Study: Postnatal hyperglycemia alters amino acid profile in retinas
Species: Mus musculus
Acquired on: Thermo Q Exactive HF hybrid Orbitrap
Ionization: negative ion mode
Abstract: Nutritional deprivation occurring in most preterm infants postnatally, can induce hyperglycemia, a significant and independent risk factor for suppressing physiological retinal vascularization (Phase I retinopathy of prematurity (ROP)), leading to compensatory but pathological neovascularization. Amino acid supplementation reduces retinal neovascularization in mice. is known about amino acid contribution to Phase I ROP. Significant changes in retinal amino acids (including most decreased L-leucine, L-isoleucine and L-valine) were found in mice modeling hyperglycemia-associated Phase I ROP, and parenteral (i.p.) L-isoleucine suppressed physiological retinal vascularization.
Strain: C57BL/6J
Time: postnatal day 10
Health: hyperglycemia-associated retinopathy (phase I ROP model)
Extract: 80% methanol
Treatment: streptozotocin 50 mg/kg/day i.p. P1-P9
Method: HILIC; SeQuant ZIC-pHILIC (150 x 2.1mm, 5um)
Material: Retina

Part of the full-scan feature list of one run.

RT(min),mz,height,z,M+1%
5.99,146.0461,1.9e4,-,-
5.99,182.0463,1.8e4,-,-
5.99,270.1103,1.8e4,-,-
5.99,159.0302,1.8e4,-,-
5.99,224.0935,1.8e4,-,-
5.99,125.0708,1.6e4,-,-
6.01,309.1124,1.0e5,1,13
6.01,106.0201,6.3e4,-,-
6.01,218.0440,4.3e4,-,-
6.01,378.0724,4.0e4,-,-
6.01,507.1821,3.5e4,1,21
6.01,195.0324,2.6e4,-,-
6.01,211.0152,2.3e4,-,-
6.01,91.0050,1.6e4,-,-
6.03,391.1042,8.4e4,-,-
6.03,220.1068,4.5e4,-,-
6.03,438.2173,3.4e4,-,-
6.05,157.0509,1.2e5,-,-
6.05,173.0460,2.9e4,-,-
6.05,185.0825,2.5e4,-,-
6.05,219.0999,2.2e4,-,-
6.07,155.0009,2.1e4,-,-
6.09,146.0811,5.4e4,-,-
6.09,236.0922,2.8e4,-,-
6.09,144.0290,2.0e4,-,-
6.09,459.1962,2.0e4,-,-
6.11,161.0081,1.7e4,-,-
6.14,71.0126,6.5e4,-,-
6.16,343.1179,6.9e4,1,13
6.16,274.1117,4.1e4,-,-
6.16,218.0456,3.6e4,-,-
6.16,218.1622,3.5e4,-,-
6.16,106.0205,2.9e4,-,-
6.16,134.0186,2.5e4,-,-
6.18,262.0670,7.6e4,1,9
6.18,281.0988,7.1e4,-,-
6.18,392.0687,5.7e4,-,-
6.18,322.0768,2.9e4,-,-
6.18,297.9723,2.1e4,-,-
6.20,129.0182,1.4e5,-,-
